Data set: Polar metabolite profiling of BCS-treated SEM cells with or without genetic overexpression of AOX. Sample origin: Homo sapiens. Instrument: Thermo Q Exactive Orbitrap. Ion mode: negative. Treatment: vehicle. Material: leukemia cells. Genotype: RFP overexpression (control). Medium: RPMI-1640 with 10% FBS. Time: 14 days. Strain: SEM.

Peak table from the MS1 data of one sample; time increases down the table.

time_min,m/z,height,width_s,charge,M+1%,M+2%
11.72,393.048,2.5e5,10,1,17,-
11.72,409.099,1.0e5,15,-,-,-
11.73,87.009,4.1e5,9,-,-,-
11.73,267.035,3.6e5,13,1,12,-
11.73,197.913,1.3e5,23,-,-,-
11.73,175.032,1.0e5,20,-,-,-
11.73,468.958,9.2e4,13,1,48,-
11.73,279.036,7.8e4,10,-,-,-
11.73,205.035,6.7e4,29,-,-,-
11.76,427.053,3.2e5,8,1,11,-
11.76,441.050,1.5e5,8,1,13,-
11.76,281.015,1.4e5,19,-,-,-
11.76,426.056,7.8e4,8,-,-,-
11.76,200.174,6.7e4,37,-,-,-
11.78,321.008,1.9e5,12,1,14,-
11.78,100.988,1.8e5,14,-,-,-
11.78,432.985,7.3e4,11,-,-,-
11.80,277.018,9.7e4,8,-,-,-
11.81,307.011,5.5e5,8,1,8,-
11.81,257.981,5.0e5,9,1,16,-
11.81,306.015,1.1e5,6,-,-,-
11.81,128.968,1.1e5,12,-,-,-
11.81,175.017,9.5e4,25,-,-,-
11.81,322.971,8.0e4,6,-,-,-
11.81,617.956,7.5e4,10,1,35,17
11.83,273.006,2.1e5,9,-,-,-
11.83,220.939,1.1e6,8,1,4,3
11.83,287.953,2.9e5,12,-,-,-
11.83,151.040,2.7e5,190,-,-,-
11.83,148.955,2.6e5,9,-,-,-
11.83,298.917,2.6e5,8,1,10,3
11.83,132.995,8.9e4,9,-,-,-
11.83,202.941,7.8e4,11,-,-,-
11.83,306.925,6.8e4,7,-,-,-
11.85,290.947,1.8e5,9,1,11,12
11.85,312.943,8.9e4,8,-,-,-
11.86,210.972,8.1e5,12,-,-,-
11.86,200.965,3.6e5,12,-,-,-
11.86,129.092,3.4e5,374,-,-,-
11.86,197.977,2.7e5,17,-,-,-
11.86,110.970,2.5e5,12,-,-,-
11.86,209.976,1.9e5,14,-,-,-
11.86,259.984,9.2e4,5,-,-,-
11.86,166.975,7.9e4,11,-,-,-
11.86,152.035,7.6e4,73,-,-,-
11.88,288.949,1.4e6,10,-,-,-
11.88,87.009,4.0e5,8,-,-,-
11.88,112.988,2.8e5,11,-,-,-
11.88,270.939,2.7e5,12,-,-,-
11.88,366.927,2.3e5,12,1,18,7
11.88,611.147,2.3e5,13,-,-,-
11.88,289.949,1.3e5,12,-,-,-
11.88,175.033,1.1e5,14,-,-,-
11.88,175.017,9.3e4,6,-,-,-
11.88,153.990,7.8e4,14,-,-,-
11.88,177.092,7.7e4,69,-,-,-
11.88,198.954,7.2e4,31,-,-,-
11.90,265.020,5.3e5,19,1,12,-
11.90,588.076,1.8e5,9,1,25,-
11.90,348.917,7.1e4,13,1,28,-
11.91,204.999,2.8e5,15,-,-,-
11.91,74.991,2.4e5,416,-,-,-
11.91,116.983,1.6e5,17,-,-,-
11.91,365.931,7.7e4,11,-,-,-
11.91,278.998,7.7e4,14,-,-,-
11.91,614.151,7.2e4,13,-,-,-
11.94,96.960,4.9e5,6,-,-,-
11.94,452.082,1.1e5,9,1,22,-
11.94,198.063,9.3e4,8,-,-,-
11.94,617.155,8.8e4,9,-,-,-
11.96,112.988,2.7e5,5,-,-,-
11.96,410.046,1.5e5,13,-,-,-
11.96,197.914,1.4e5,23,-,-,-
11.96,269.248,6.7e4,4,-,-,-
11.99,138.971,4.9e5,6,-,-,-
11.99,197.996,3.3e5,20,-,-,-
11.99,108.004,3.1e5,21,-,-,-
11.99,118.942,2.1e5,14,-,-,-
12.01,409.043,1.1e6,13,-,-,-
12.01,408.046,2.8e5,12,-,-,-
12.01,492.932,7.3e5,8,1,18,14
12.01,391.032,6.3e5,14,1,11,-
12.01,390.036,1.6e5,14,-,-,-
12.01,272.041,1.4e5,8,-,-,-
12.01,398.967,6.5e4,10,-,-,-
12.03,261.072,8.2e4,11,-,-,-
12.04,194.928,1.4e6,8,-,-,-
12.04,216.909,5.3e5,9,-,-,-
12.04,272.992,2.6e5,9,1,10,-
12.04,174.937,1.4e5,8,-,-,-
12.04,196.923,1.4e5,8,-,-,-
12.04,98.956,1.3e5,11,-,-,-
12.04,252.915,9.5e4,8,-,-,-
12.04,288.987,9.0e4,6,-,-,-
12.04,336.859,7.5e4,8,-,-,-
12.06,186.004,3.7e5,14,-,-,-
12.06,142.014,1.5e5,15,-,-,-
12.06,304.982,9.1e4,9,-,-,-
12.08,602.902,1.6e5,8,1,19,17
12.09,463.003,3.8e5,9,1,14,-
12.09,78.959,6.7e4,8,-,-,-
12.11,124.016,1.6e6,12,1,6,-
12.11,135.030,1.5e6,32,-,-,-
12.11,198.002,1.1e6,34,1,8,-
12.11,504.929,1.1e6,13,1,22,14
12.11,123.009,6.4e5,12,1,7,-
12.11,125.024,6.4e5,12,-,-,-
12.11,251.961,4.6e5,14,2,27,-
12.11,151.994,3.3e5,70,-,-,-
12.11,197.973,1.5e5,11,-,-,-
12.11,423.022,1.1e5,5,-,-,-
12.11,137.036,1.1e5,40,-,-,-
12.11,293.051,1.1e5,13,-,-,-
12.11,566.082,8.5e4,5,-,-,-
12.11,425.038,8.3e4,5,-,-,-
12.11,526.912,7.5e4,11,-,-,-
12.11,113.061,6.4e4,26,-,-,-
12.11,167.038,6.4e4,9,-,-,-
12.13,442.017,2.8e5,15,1,12,-
12.13,602.911,1.1e5,9,-,-,-
12.13,319.989,9.8e4,8,-,-,-
12.14,111.009,1.2e6,6,1,7,-
12.14,365.036,6.5e5,12,1,14,-
12.14,381.048,2.6e5,8,1,16,-
12.14,397.965,1.2e5,13,-,-,-
12.14,380.052,8.0e4,11,-,-,-
12.14,145.123,7.0e4,69,-,-,-
12.16,402.995,2.7e5,15,-,-,-
12.16,493.945,7.3e4,10,-,-,-
12.17,415.955,2.5e5,16,1,10,-
12.17,363.038,2.2e5,11,1,18,-
12.17,171.066,1.6e5,159,-,-,-
12.17,392.903,8.4e4,12,-,-,-
12.17,146.025,8.2e4,61,-,-,-
12.17,564.953,6.6e4,10,1,56,-
12.19,294.993,3.2e5,11,1,7,-
12.19,351.057,1.8e5,11,1,24,-
12.19,185.155,1.4e5,128,-,-,-
12.19,371.974,1.2e5,12,-,-,-
12.22,87.009,3.9e5,187,-,-,-
12.22,290.967,2.3e5,9,-,-,-
12.22,163.025,1.8e5,15,-,-,-
12.22,111.020,1.1e5,18,-,-,-
12.22,293.997,9.0e4,11,-,-,-
12.22,187.061,6.5e4,9,-,-,-
12.24,111.009,1.4e6,24,-,-,-
12.24,153.990,3.4e5,5,-,-,-
12.24,207.015,2.8e5,17,-,-,-
12.24,212.989,1.6e5,8,-,-,-
12.24,375.038,1.3e5,11,-,-,-
12.24,437.924,1.2e5,12,-,-,-
12.24,317.935,9.0e4,5,-,-,-
12.24,198.012,7.1e4,6,-,-,-
12.24,362.041,7.1e4,11,-,-,-
12.24,220.147,7.0e4,6,-,-,-
12.27,372.971,4.1e5,11,1,17,-
12.27,112.988,3.8e5,11,-,-,-
12.27,136.040,2.5e5,491,-,-,-
12.27,98.967,1.6e5,20,-,-,-
12.27,450.948,8.6e4,11,-,-,-
12.27,240.059,6.8e4,5,-,-,-
12.29,153.990,6.0e5,6,-,-,-
12.29,197.908,5.7e5,14,-,-,-
12.29,338.989,4.5e5,14,-,-,-
12.29,215.977,2.9e5,14,-,-,-
12.29,411.995,1.2e5,9,-,-,-
12.29,319.031,1.2e5,5,-,-,-
12.29,234.158,9.8e4,5,-,-,-
12.29,253.944,8.3e4,5,-,-,-
12.29,640.944,6.7e4,9,-,-,-
12.32,154.996,5.6e5,18,-,-,-
12.32,107.991,4.5e5,15,-,-,-
12.32,156.001,3.8e5,15,-,-,-
12.32,604.070,1.6e5,11,-,-,-
12.32,269.212,1.1e5,5,-,-,-
12.32,277.056,1.0e5,9,-,-,-
12.32,317.936,9.2e4,5,-,-,-
12.32,430.006,8.7e4,5,-,-,-
12.32,321.001,8.0e4,8,-,-,-
12.32,400.976,7.9e4,6,-,-,-
12.32,466.989,7.0e4,5,-,-,-
12.34,110.991,1.6e6,15,-,-,-
12.34,197.998,1.2e6,20,-,-,-
12.34,135.986,8.4e5,15,-,-,-
12.34,138.986,7.0e5,15,-,-,-
12.34,306.985,6.6e5,3,1,13,-
12.34,108.992,5.4e5,15,-,-,-
12.34,257.981,5.2e5,4,-,-,-
12.34,124.994,5.0e5,15,-,-,-
12.34,214.985,4.8e5,20,-,-,-
12.34,220.179,4.4e5,145,-,-,-
12.34,167.989,4.2e5,14,-,-,-
12.34,139.994,4.0e5,15,-,-,-
12.34,458.902,3.4e5,21,1,34,59
12.34,154.985,3.3e5,11,-,-,-
12.34,153.945,2.9e5,12,-,-,-
12.34,639.941,1.7e5,14,-,-,-
12.34,275.964,1.6e5,9,-,-,-
12.34,92.021,1.6e5,182,-,-,-
12.34,185.082,1.5e5,49,-,-,-
12.34,109.999,1.5e5,14,-,-,-
12.34,227.021,1.3e5,5,-,-,-
12.34,278.998,1.1e5,5,-,-,-
12.34,392.903,1.0e5,5,-,-,-
12.34,253.002,9.9e4,5,-,-,-
12.34,540.854,9.4e4,5,-,-,-
12.34,409.074,8.4e4,5,-,-,-
12.37,136.994,1.1e6,15,-,-,-
12.37,418.962,9.0e5,14,1,18,12
12.37,256.236,3.5e5,514,-,-,-
12.37,98.490,3.2e5,14,-,-,-
12.37,317.946,1.1e5,5,-,-,-
12.37,288.917,1.1e5,5,-,-,-
12.37,548.990,9.9e4,5,-,-,-
12.39,198.061,1.6e6,14,-,-,-
12.39,197.974,1.2e6,15,-,-,-
12.39,107.999,7.1e5,15,-,-,-
12.39,197.968,5.9e5,6,-,-,-
12.39,219.968,5.7e5,24,-,-,-
12.39,168.984,5.4e5,17,-,-,-
12.39,247.009,3.6e5,9,-,-,-
12.39,156.996,2.8e5,17,-,-,-
12.39,154.994,2.3e5,17,-,-,-
12.39,96.004,2.2e5,14,-,-,-
12.39,227.202,2.1e5,8,-,-,-
12.39,109.007,1.9e5,17,-,-,-
12.39,201.981,1.8e5,17,-,-,-
12.39,333.047,1.4e5,18,-,-,-
12.39,414.971,1.3e5,5,-,-,-
12.39,154.008,1.3e5,9,-,-,-
12.39,253.944,9.3e4,5,-,-,-
12.39,322.980,7.8e4,5,-,-,-
12.42,197.914,1.2e6,9,-,-,-
12.42,481.977,9.9e5,16,-,-,-
12.42,153.947,2.5e5,8,-,-,-
12.42,98.967,1.8e5,8,-,-,-
12.42,396.001,1.6e5,12,-,-,-
12.42,235.942,1.3e5,14,-,-,-
12.42,94.995,1.1e5,12,-,-,-
12.42,359.025,8.6e4,11,-,-,-
12.42,344.978,7.7e4,5,-,-,-
12.44,226.018,1.0e6,23,1,12,12
12.44,89.024,8.7e5,37,-,-,-
12.44,80.965,6.8e5,402,-,-,-
12.44,381.048,4.9e5,7,1,12,-
12.44,125.006,2.4e5,18,-,-,-
12.44,154.048,2.3e5,6,-,-,-
12.44,171.103,2.0e5,336,-,-,-
12.44,503.946,1.8e5,17,-,-,-
12.44,122.025,1.7e5,159,-,-,-
12.44,143.071,1.7e5,336,-,-,-
12.44,113.024,1.3e5,204,-,-,-
12.44,366.970,9.8e4,5,-,-,-
12.44,294.179,8.5e4,5,-,-,-
12.44,269.212,8.2e4,5,-,-,-
12.47,212.002,9.1e5,28,-,-,-
12.47,409.043,3.0e5,10,-,-,-
12.47,198.066,2.8e5,14,-,-,-
12.47,286.919,1.9e5,17,-,-,-
12.47,198.007,1.5e5,6,-,-,-
12.47,257.981,1.3e5,6,-,-,-
12.47,261.149,1.2e5,11,-,-,-
12.47,402.011,1.1e5,11,-,-,-
12.47,380.052,1.1e5,6,-,-,-
12.47,109.041,9.9e4,18,-,-,-
12.47,408.046,8.8e4,8,-,-,-
12.47,253.944,8.7e4,5,-,-,-
12.47,368.999,8.1e4,8,-,-,-
12.47,135.045,7.9e4,20,-,-,-
12.47,362.041,6.6e4,5,-,-,-
12.49,440.945,8.0e4,20,1,14,-
12.50,131.035,2.1e5,110,-,-,-
12.50,177.029,1.3e5,26,-,-,-
12.50,236.997,1.3e5,9,-,-,-
12.50,431.029,7.8e4,5,-,-,-
12.50,393.049,7.2e4,5,-,-,-
12.52,85.029,4.9e5,17,-,-,-
12.52,251.470,3.4e5,12,2,33,-
12.52,185.112,1.2e5,332,-,-,-
12.52,93.019,1.0e5,70,-,-,-
12.52,163.062,9.7e4,321,-,-,-
12.52,96.960,8.5e4,18,-,-,-
12.52,199.098,7.7e4,321,-,-,-
12.52,161.036,7.4e4,130,-,-,-
12.52,259.961,6.6e4,12,-,-,-
12.52,74.025,6.5e4,320,-,-,-
12.55,304.079,4.4e5,9,1,11,-
12.55,286.068,1.3e5,9,-,-,-
12.55,150.002,1.0e5,262,-,-,-
12.55,143.035,7.1e4,25,-,-,-
12.57,319.031,3.1e5,12,1,12,-
12.57,349.041,1.5e5,11,1,21,-
12.57,339.057,1.2e5,11,1,18,-
12.57,326.061,6.9e4,6,-,-,-
12.57,354.960,6.8e4,10,-,-,-
12.60,75.009,6.7e5,37,-,-,-
12.62,351.057,1.3e5,13,1,16,-
12.62,461.057,1.3e5,11,1,19,-
12.65,159.066,8.7e4,326,-,-,-
12.65,175.033,6.4e4,99,-,-,-
12.67,133.014,7.6e4,46,-,-,-
12.70,112.988,2.5e5,11,-,-,-
12.73,158.127,1.2e5,331,-,-,-
12.73,516.965,8.9e4,18,-,-,-
12.73,422.088,7.1e4,10,-,-,-
12.75,199.008,1.5e5,50,-,-,-
12.75,367.052,1.0e5,82,1,17,-
12.75,388.945,1.0e5,45,-,-,-
12.75,565.098,8.9e4,27,1,18,-
12.78,147.030,5.9e5,15,-,-,-
12.83,116.983,1.2e6,20,1,3,-
12.83,75.009,5.5e5,26,-,-,-
12.86,124.016,6.9e4,17,-,-,-
12.88,427.054,1.0e5,15,1,17,-
12.88,172.025,9.9e5,20,1,7,-
12.88,125.024,5.6e5,20,1,5,-
12.88,169.014,1.3e5,19,-,-,-
12.88,97.029,1.2e5,22,-,-,-
12.88,356.026,8.5e4,13,1,18,-
12.88,142.027,6.7e4,17,-,-,-
12.91,392.047,3.9e5,20,1,16,5
12.91,337.041,1.1e5,14,-,-,-
12.96,312.036,8.9e5,14,1,16,-
12.96,112.988,2.6e5,6,-,-,-
12.96,161.046,7.8e4,315,-,-,-
12.98,306.985,9.3e5,3,1,12,7
12.98,257.981,6.7e5,3,-,-,-
12.98,364.991,5.1e5,3,1,13,8
12.98,164.895,1.4e5,26,-,-,-
12.98,418.872,1.2e5,19,-,-,-
12.98,259.984,1.2e5,3,-,-,-
12.98,426.937,6.7e4,22,-,-,-
13.00,419.871,1.0e5,25,-,-,-
13.01,161.894,1.3e5,34,-,-,-
13.04,242.873,3.1e5,28,-,-,-
13.04,159.894,2.3e5,29,-,-,-
13.04,421.872,1.8e5,23,1,16,36
13.04,420.873,8.1e4,21,-,-,-
13.04,213.186,7.3e4,319,-,-,-
13.04,417.871,6.9e4,23,-,-,-
13.06,236.870,2.9e5,33,-,-,-
13.06,238.870,5.5e5,32,-,-,-
13.06,501.851,6.6e4,18,1,27,-
13.08,579.028,1.9e5,10,1,18,7
13.09,240.871,8.2e5,31,-,-,-
13.09,521.983,7.2e5,17,-,-,-
13.09,237.871,5.3e5,31,-,-,-
13.09,234.872,4.9e5,28,-,-,-
13.09,543.951,3.3e5,19,1,32,18
13.09,239.871,3.3e5,28,-,-,-
13.09,162.893,3.2e5,33,-,-,-
13.09,160.893,2.5e5,26,-,-,-
13.09,229.959,2.1e5,25,-,-,-
13.09,156.895,2.0e5,34,-,-,-
13.09,158.893,1.3e5,31,-,-,-
13.09,415.873,1.1e5,20,-,-,-
13.11,271.473,1.1e5,14,2,24,-
13.11,318.848,1.1e5,28,1,7,-
13.13,522.986,7.9e4,17,-,-,-
13.14,189.004,1.3e6,12,1,7,-
13.14,349.041,4.9e5,15,1,17,-
13.14,316.848,7.6e4,28,-,-,-
13.14,173.082,7.5e4,318,-,-,-
13.16,497.848,1.0e5,23,-,-,-
13.16,348.029,6.7e4,14,-,-,-
13.16,117.019,5.4e5,48,-,-,-
13.16,112.988,2.0e5,14,-,-,-
13.16,499.849,1.4e5,24,-,-,-
13.16,496.849,9.5e4,23,-,-,-
13.16,493.849,8.2e4,23,-,-,-
13.16,498.849,7.8e4,19,-,-,-
13.16,315.849,7.7e4,29,-,-,-
13.19,208.976,8.1e4,11,-,-,-
13.21,347.026,4.4e5,14,-,-,-
13.24,118.041,7.2e4,318,-,-,-
13.29,112.988,1.9e5,9,-,-,-
13.29,215.997,9.4e4,17,-,-,-
13.35,111.009,5.7e5,36,-,-,-
13.37,337.041,6.6e4,12,-,-,-
13.40,136.965,6.7e4,20,-,-,-
13.42,135.030,9.0e5,63,-,-,-
13.42,116.035,8.2e4,319,-,-,-
13.45,75.009,5.3e5,26,-,-,-
13.45,71.014,1.4e5,329,-,-,-
13.47,127.004,6.9e5,19,1,5,-
13.47,112.988,2.2e5,8,-,-,-
13.53,231.948,1.4e5,16,-,-,-
13.60,112.988,1.8e5,8,-,-,-
13.63,145.098,6.9e4,11,-,-,-
13.66,153.112,1.4e5,17,-,-,-
13.68,147.030,6.0e5,270,-,-,-
13.68,345.058,2.0e5,11,1,16,-
13.68,112.988,1.7e5,5,-,-,-
13.73,110.025,4.4e5,91,1,5,-
13.75,663.116,2.7e5,8,1,26,-
13.76,342.045,7.9e5,12,1,13,-
13.76,240.051,7.7e5,9,1,16,1
13.76,216.051,2.5e5,11,-,-,-
13.76,424.036,1.6e5,9,1,20,-
13.76,229.976,1.5e5,66,-,-,-
